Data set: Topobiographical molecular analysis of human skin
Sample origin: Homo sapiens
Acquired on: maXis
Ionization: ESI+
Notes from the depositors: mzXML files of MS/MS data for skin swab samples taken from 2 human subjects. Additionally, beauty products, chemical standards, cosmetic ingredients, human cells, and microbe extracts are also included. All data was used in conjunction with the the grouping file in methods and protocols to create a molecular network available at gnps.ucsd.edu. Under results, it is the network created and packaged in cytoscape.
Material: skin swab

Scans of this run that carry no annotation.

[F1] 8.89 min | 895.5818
(175.012 12)
(176.018 6)
(196.995 8)
(283.258 6)
(299.175 10)
(337.151 5)
(441.295 100)
(442.299 35)
(443.305 8)
(455.326 11)
(456.330 6)
(457.341 8)
(477.308 47)
(478.311 18)
(479.316 6)
(483.327 4)
(500.389 5)
(892.742 6)
(893.737 6)

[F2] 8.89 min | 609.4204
(115.111 6)
(117.089 5)
(173.152 10)
(231.193 4)
(495.289 4)
(597.956 12)
(598.455 14)
(598.955 5)
(600.432 4)
(606.467 36)
(606.969 39)
(607.417 100)
(607.467 20)

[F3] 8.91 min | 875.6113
(175.014 5)
(419.313 6)
(421.327 100)
(422.330 29)
(423.336 5)
(455.320 5)
(477.309 28)
(478.308 8)

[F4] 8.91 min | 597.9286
(101.092 15)
(115.110 62)
(117.089 41)
(141.111 81)
(142.114 19)
(149.022 16)
(159.132 16)
(163.138 16)
(173.152 100)
(174.155 24)
(175.132 21)
(212.178 16)
(225.074 25)
(231.195 66)
(233.170 18)
(243.175 35)
(255.199 16)
(269.715 38)
(272.192 19)
(289.236 30)
(298.739 51)
(299.239 32)
(301.212 20)
(317.174 22)
(327.758 17)
(347.277 19)
(356.779 19)
(407.304 16)
(411.271 27)
(419.314 16)
(473.309 16)
(480.374 15)
(483.370 19)
(523.408 19)
(583.418 22)
(595.434 16)

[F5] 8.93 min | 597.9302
(112.087 23)
(115.111 31)
(117.089 15)
(141.111 71)
(173.152 100)
(174.158 21)
(175.012 13)
(175.132 24)
(207.062 19)
(214.151 14)
(215.158 13)
(225.076 69)
(231.192 46)
(232.198 15)
(233.174 38)
(243.174 17)
(251.182 18)
(269.719 30)
(270.219 26)
(272.195 18)
(289.236 22)
(291.213 14)
(298.738 51)
(299.238 18)
(299.738 21)
(308.233 15)
(327.764 15)
(328.766 15)
(347.276 15)
(356.781 25)
(385.801 20)
(386.298 15)
(405.319 14)
(453.286 13)
(583.416 18)
(596.393 14)

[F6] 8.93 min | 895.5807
(175.013 12)
(283.261 6)
(441.296 100)
(442.300 28)
(455.325 7)
(456.330 7)
(477.309 46)
(478.311 20)
(892.744 7)

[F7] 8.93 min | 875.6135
(175.015 6)
(337.153 4)
(421.326 100)
(422.329 32)
(423.331 6)
(455.324 6)
(477.309 25)
(478.309 7)

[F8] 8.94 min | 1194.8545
(101.094 41)
(115.076 44)
(115.110 68)
(116.110 44)
(117.092 61)
(118.092 36)
(123.935 44)
(173.152 100)
(193.122 32)
(235.130 39)
(247.133 42)
(263.046 34)
(273.101 44)
(277.216 32)
(289.183 34)
(289.234 36)
(319.114 32)
(330.075 37)
(395.360 36)
(441.299 36)
(489.409 37)
(586.386 32)
(601.854 41)
(614.592 32)
(690.583 32)
(697.489 34)
(737.544 32)
(742.541 36)
(765.475 37)
(772.659 34)
(916.930 36)
(1016.551 32)
(1121.022 34)
(1177.431 36)
(1177.852 63)
(1192.880 85)

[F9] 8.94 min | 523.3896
(98.985 9)
(125.001 9)
(131.105 7)
(145.120 17)
(157.140 5)
(187.036 6)
(243.098 74)
(244.098 13)
(383.254 100)
(384.257 26)
(385.258 7)
(441.295 12)
(479.314 9)
(521.214 28)

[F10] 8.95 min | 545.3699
(107.081 13)
(125.127 16)
(133.082 14)
(145.120 14)
(149.133 13)
(151.147 15)
(169.010 19)
(171.107 14)
(181.087 17)
(185.113 100)
(186.122 24)
(222.955 15)
(233.086 14)
(255.243 15)
(265.080 73)
(266.081 15)
(301.276 16)
(303.281 13)
(315.172 21)
(359.279 15)
(365.130 15)
(399.242 15)
(405.236 12)
(406.239 14)
(422.288 14)
(477.309 26)
(526.426 14)
(528.474 14)
(542.494 13)
(543.382 12)

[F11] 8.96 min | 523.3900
(98.982 11)
(119.088 9)
(125.001 9)
(145.120 46)
(146.126 8)
(155.046 4)
(163.077 4)
(179.073 4)
(187.034 10)
(227.202 4)
(243.099 96)
(243.139 5)
(243.170 5)
(244.102 11)
(245.106 6)
(281.253 5)
(296.193 5)
(327.193 10)
(369.234 4)
(383.254 100)
(384.256 37)
(385.247 8)
(441.295 10)
(479.312 5)
(507.420 7)
(520.313 6)
(521.213 22)

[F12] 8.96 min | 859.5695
(419.310 4)
(441.295 100)
(442.297 34)
(443.300 14)

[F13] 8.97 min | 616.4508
(101.058 8)
(111.042 27)
(112.044 8)
(127.109 8)
(129.052 20)
(145.101 8)
(147.062 8)
(213.228 11)
(237.159 8)
(255.194 52)
(256.198 8)
(273.206 11)
(283.263 11)
(311.148 11)
(327.251 100)
(327.986 8)
(328.254 27)
(329.158 39)
(329.254 9)
(330.038 9)
(330.165 10)
(331.166 12)
(337.100 17)
(345.259 22)
(346.275 11)
(455.301 42)
(456.298 11)
(473.308 49)
(474.310 18)
(569.836 9)
(580.541 9)
(596.573 8)
(597.506 8)
(599.448 94)
(600.451 45)
(601.458 17)

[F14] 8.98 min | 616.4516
(101.057 15)
(109.100 5)
(111.043 29)
(115.110 5)
(129.053 28)
(148.064 5)
(183.098 5)
(201.110 18)
(202.116 6)
(255.193 73)
(256.193 10)
(268.171 5)
(269.246 4)
(273.209 11)
(283.256 5)
(309.278 5)
(311.143 12)
(327.252 100)
(328.255 16)
(329.159 42)
(329.253 8)
(338.105 7)
(345.261 22)
(346.268 7)
(425.363 5)
(437.291 8)
(438.299 6)
(455.298 32)
(473.307 44)
(474.311 15)
(477.303 5)
(495.315 5)
(599.450 59)
(600.457 27)
(601.445 10)
(612.920 7)

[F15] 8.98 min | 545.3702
(109.063 18)
(112.048 15)
(123.118 15)
(151.093 15)
(175.015 11)
(177.089 19)
(185.114 100)
(186.119 34)
(193.014 15)
(209.194 16)
(217.077 18)
(218.092 17)
(239.131 17)
(251.209 17)
(253.210 30)
(254.210 15)
(265.084 54)
(266.085 17)
(281.250 18)
(283.260 16)
(284.141 20)
(293.203 15)
(365.129 15)
(385.338 27)
(386.334 17)
(405.241 17)
(406.236 15)
(477.282 15)
(507.378 15)
(509.391 16)
(526.409 18)
(528.476 18)

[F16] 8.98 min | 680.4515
(251.044 9)
(261.108 28)
(285.273 4)
(327.077 37)
(328.079 18)
(337.103 17)
(338.108 8)
(365.135 36)
(366.137 9)
(383.141 47)
(384.142 17)
(385.149 4)
(439.200 61)
(440.203 12)
(495.268 13)
(496.269 13)
(607.386 11)
(663.451 100)
(664.457 48)
(665.459 12)
(677.606 5)

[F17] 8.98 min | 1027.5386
(365.135 100)
(366.138 29)
(367.140 5)
(577.360 8)
(685.432 13)

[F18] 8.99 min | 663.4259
(105.068 7)
(187.007 8)
(206.123 7)
(209.116 6)
(227.166 8)
(243.191 6)
(247.151 6)
(251.048 17)
(261.121 7)
(305.094 8)
(307.105 10)
(308.147 6)
(325.196 6)
(327.077 100)
(328.077 6)
(337.108 6)
(365.137 21)
(383.137 68)
(384.142 9)
(385.144 7)
(425.360 12)
(439.204 32)
(440.201 17)
(441.299 6)
(495.267 16)
(514.389 6)
(517.373 6)
(523.433 8)
(544.213 6)
(551.332 18)
(577.364 6)
(601.238 6)
(605.375 6)
(607.389 30)
(608.398 14)
(659.429 6)

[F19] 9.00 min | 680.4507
(251.046 6)
(261.107 15)
(262.108 6)
(307.108 7)
(327.075 29)
(328.076 12)
(337.099 11)
(365.134 32)
(366.137 5)
(367.135 4)
(383.139 41)
(384.140 13)
(439.200 45)
(440.208 16)
(441.214 6)
(495.263 16)
(496.268 9)
(607.390 9)
(608.387 7)
(663.452 100)
(664.454 45)
(665.464 10)

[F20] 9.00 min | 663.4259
(105.072 9)
(133.084 9)
(139.114 9)
(175.112 11)
(175.129 10)
(206.146 8)
(233.071 10)
(243.039 12)
(249.148 8)
(251.042 37)
(252.044 11)
(262.211 8)
(265.194 8)
(270.713 10)
(283.253 9)
(291.123 9)
(310.286 9)
(321.288 9)
(327.078 65)
(328.077 13)
(337.115 9)
(365.133 24)
(383.139 100)
(384.141 25)
(439.200 46)
(440.207 15)
(478.315 9)
(495.258 12)
(551.329 34)
(552.318 16)
(603.488 12)
(605.414 10)
(607.389 63)
(608.392 19)
(627.463 8)
(661.467 10)

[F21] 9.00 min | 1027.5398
(177.089 5)
(365.134 100)
(366.137 20)
(577.360 8)
(685.435 14)
(686.438 5)

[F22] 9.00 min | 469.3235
(175.014 100)
(176.017 10)
(193.024 8)
(195.135 9)
(315.171 26)
(455.325 13)

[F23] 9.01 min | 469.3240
(175.014 100)
(176.017 6)
(193.023 8)
(195.135 11)
(315.167 23)
(455.326 13)

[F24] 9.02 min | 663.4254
(97.063 13)
(147.114 34)
(169.115 13)
(173.157 12)
(177.093 12)
(183.099 12)
(217.083 12)
(251.049 30)
(252.041 13)
(261.109 17)
(267.152 25)
(269.241 15)
(269.720 14)
(298.744 13)
(307.100 18)
(308.147 12)
(310.272 13)
(311.292 12)
(314.207 15)
(325.194 15)
(327.076 92)
(328.076 24)
(365.134 33)
(366.137 19)
(383.137 100)
(383.230 13)
(384.145 46)
(439.201 94)
(440.209 34)
(496.284 26)
(536.384 13)
(551.323 23)
(607.392 96)
(608.391 52)
(609.386 13)
(661.482 17)

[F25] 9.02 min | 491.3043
(175.011 49)
(177.022 43)
(195.116 53)
(210.983 53)
(237.207 66)
(243.933 49)
(279.228 49)
(314.312 43)
(337.104 40)
(337.157 43)
(351.169 100)
(352.164 43)
(365.136 68)
(450.391 40)
(488.367 36)

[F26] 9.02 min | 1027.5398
(177.087 4)
(365.134 100)
(366.136 24)
(367.138 6)
(577.359 8)
(685.432 10)

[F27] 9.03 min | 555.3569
(105.033 15)
(106.033 7)
(123.043 6)
(177.090 100)
(178.093 11)
(209.116 4)
(299.259 5)

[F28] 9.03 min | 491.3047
(111.044 26)
(166.053 24)
(175.016 26)
(197.001 25)
(209.085 30)
(223.147 25)
(224.143 28)
(265.097 28)
(316.180 26)
(324.123 24)
(337.100 24)
(337.149 38)
(351.166 100)
(352.170 35)
(410.237 26)
(475.400 26)
(476.406 30)
(489.443 24)

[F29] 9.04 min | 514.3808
(105.033 9)
(109.065 6)
(136.085 8)
(175.014 100)
(176.015 8)
(177.090 26)
(193.023 4)
(198.116 6)
(199.057 6)
(209.148 6)
(211.134 6)
(255.119 7)
(257.123 9)
(309.167 6)
(311.257 6)
(315.171 34)
(316.176 5)
(329.187 24)
(330.193 9)
(365.133 5)
(377.205 6)
(469.336 17)
(470.349 12)
(477.305 20)
(480.411 7)
(489.826 6)
(495.469 6)

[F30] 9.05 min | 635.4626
(115.111 38)
(117.089 66)
(117.121 24)
(173.150 100)
(175.020 28)
(175.131 23)
(176.026 21)
(209.116 23)
(233.174 22)
(243.169 21)
(269.722 27)
(270.170 28)
(272.699 21)
(283.261 61)
(298.738 24)
(328.259 22)
(337.102 53)
(371.239 25)
(385.798 26)
(410.232 23)
(441.294 67)
(442.295 35)
(477.308 22)
(541.419 24)
(617.458 22)
(620.591 23)
(626.978 62)
(627.358 26)
(627.480 66)
(633.433 28)
(633.546 67)

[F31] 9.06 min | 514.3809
(94.064 4)
(109.064 8)
(123.042 10)
(153.051 8)
(155.068 5)
(175.014 100)
(176.016 5)
(177.018 4)
(177.088 13)
(178.091 5)
(181.049 24)
(182.047 6)
(193.025 12)
(195.027 5)
(195.074 7)
(195.130 6)
(199.058 13)
(221.188 7)
(225.213 5)
(255.120 51)
(256.121 7)
(257.129 5)
(276.871 4)
(303.273 5)
(314.055 5)
(315.168 21)
(316.174 8)
(317.177 6)
(329.186 16)
(330.192 7)
(367.234 8)
(368.244 6)
(377.205 19)
(469.340 19)
(470.342 7)
(470.418 5)

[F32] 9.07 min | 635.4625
(115.073 15)
(115.109 28)
(117.088 38)
(173.152 66)
(175.013 12)
(175.131 26)
(185.114 15)
(231.192 23)
(232.195 11)
(233.175 30)
(269.716 20)
(270.212 13)
(283.263 20)
(291.202 14)
(298.739 18)
(327.759 25)
(337.100 24)
(441.292 15)
(626.973 100)
(627.474 87)
(627.979 56)
(628.472 18)
(629.453 27)
(630.449 14)
(632.586 17)
(633.429 17)
(633.533 17)
(633.569 15)

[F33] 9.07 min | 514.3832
(107.052 5)
(109.065 4)
(123.041 4)
(135.040 9)
(137.063 5)
(153.056 5)
(175.013 100)
(176.016 6)
(177.090 22)
(181.047 35)
(193.023 4)
(198.841 5)
(199.058 17)
(204.143 4)
(255.121 61)
(256.127 10)
(273.021 4)
(315.170 31)
(315.236 4)
(321.109 4)
(329.185 18)
(330.187 5)
(366.135 4)
(367.136 4)
(367.242 6)
(368.250 5)
(377.189 10)
(377.316 4)
(469.342 21)
(470.352 15)
(471.320 5)
(471.349 7)
(477.311 9)
(497.376 5)
(499.388 4)

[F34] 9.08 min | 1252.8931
(115.074 52)
(115.110 100)
(117.095 48)
(173.150 72)
(181.044 46)
(184.886 57)
(191.156 50)
(209.119 41)
(226.225 43)
(231.194 50)
(233.167 41)
(253.065 41)
(283.266 50)
(289.105 48)
(331.181 41)
(351.170 46)
(366.124 43)
(401.222 43)
(411.370 43)
(413.262 43)
(453.188 46)
(491.322 46)
(498.838 41)
(504.363 43)
(519.361 48)
(559.423 50)
(573.443 41)
(589.454 41)
(605.506 50)
(621.417 93)
(622.426 46)
(626.446 48)
(677.485 61)
(700.467 72)
(968.472 43)
(1235.927 46)

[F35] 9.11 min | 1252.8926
(115.112 59)
(116.113 41)
(118.096 43)
(127.109 31)
(159.135 35)
(173.149 100)
(175.127 29)
(175.941 32)
(211.090 34)
(231.196 41)
(241.109 32)
(287.147 29)
(289.237 51)
(291.211 32)
(325.854 34)
(347.294 29)
(365.126 38)
(376.205 31)
(401.215 29)
(404.858 32)
(412.413 38)
(511.303 29)
(521.201 34)
(541.400 29)
(561.449 46)
(579.428 29)
(640.477 41)
(642.607 29)
(670.497 31)
(700.409 34)
(700.477 35)
(744.317 35)
(854.652 32)
(1235.917 47)
(1238.856 34)
(1241.404 34)

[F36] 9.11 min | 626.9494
(115.112 34)
(116.113 15)
(117.089 17)
(173.151 100)
(174.158 26)
(175.131 55)
(177.088 18)
(178.145 12)
(214.151 29)
(231.194 44)
(232.195 15)
(233.170 38)
(241.194 17)
(243.177 16)
(251.177 16)
(269.718 26)
(270.217 32)
(272.196 26)
(273.201 12)
(283.256 14)
(289.237 14)
(298.740 25)
(301.214 23)
(301.717 12)
(307.745 13)
(309.273 15)
(310.286 15)
(327.759 25)
(330.235 15)
(341.264 13)
(356.779 18)
(365.128 15)
(385.797 21)
(530.918 12)
(623.437 82)
(624.440 40)

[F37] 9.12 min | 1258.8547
(115.113 13)
(117.089 16)
(173.160 13)
(231.197 26)
(254.075 13)
(293.175 17)
(317.176 15)
(323.118 17)
(332.999 15)
(395.247 13)
(408.060 33)
(442.293 13)
(457.277 13)
(491.216 13)
(579.419 17)
(585.445 13)
(607.469 13)
(621.429 21)
(673.455 14)
(700.474 30)
(701.488 14)
(725.507 13)
(733.099 13)
(787.516 17)
(825.764 13)
(835.476 13)
(860.655 13)
(867.522 13)
(918.480 14)
(983.746 13)
(1242.175 14)
(1250.457 13)
(1253.950 56)
(1254.953 100)
(1255.942 55)
(1256.947 32)

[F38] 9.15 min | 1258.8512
(115.073 14)
(115.108 41)
(173.152 14)
(175.156 14)
(178.092 18)
(203.176 17)
(205.028 17)
(267.133 15)
(271.201 13)
(275.213 16)
(303.027 13)
(365.132 28)
(381.251 13)
(416.287 13)
(421.262 14)
(437.227 14)
(447.354 14)
(544.375 16)
(590.493 17)
(621.439 16)
(622.430 13)
(630.723 17)
(635.444 19)
(636.489 16)
(647.450 14)
(650.286 18)
(678.464 14)
(721.630 14)
(748.696 15)
(792.703 14)
(1034.694 14)
(1253.950 89)
(1254.953 96)
(1255.958 100)
(1256.862 16)
(1256.966 41)

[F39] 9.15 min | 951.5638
(97.098 29)
(117.092 28)
(118.968 27)
(129.058 26)
(133.082 25)
(155.123 44)
(157.120 31)
(159.080 28)
(175.014 54)
(201.105 26)
(233.165 27)
(267.153 28)
(269.250 27)
(273.163 51)
(281.227 28)
(283.251 29)
(295.147 29)
(311.289 62)
(315.184 27)
(326.184 28)
(332.865 29)
(337.106 26)
(365.133 49)
(366.132 29)
(369.154 41)
(423.185 26)
(441.213 81)
(455.273 27)
(469.344 53)
(496.241 28)
(609.480 29)
(614.440 100)
(641.311 58)
(642.326 60)
(679.441 36)
(789.538 26)

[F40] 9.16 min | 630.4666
(101.058 20)
(111.042 15)
(115.111 52)
(117.090 23)
(129.052 16)
(173.151 39)
(174.156 14)
(175.131 14)
(185.131 22)
(215.123 13)
(215.157 22)
(231.193 50)
(232.178 17)
(233.173 18)
(234.176 13)
(255.192 16)
(261.204 18)
(269.249 13)
(269.718 16)
(272.194 16)
(283.260 22)
(289.236 16)
(291.212 16)
(298.738 22)
(341.265 100)
(342.266 33)
(369.265 13)
(385.798 13)
(411.359 16)
(469.309 21)
(470.317 12)
(473.299 17)
(487.325 14)
(496.386 13)
(613.462 61)
(614.469 37)
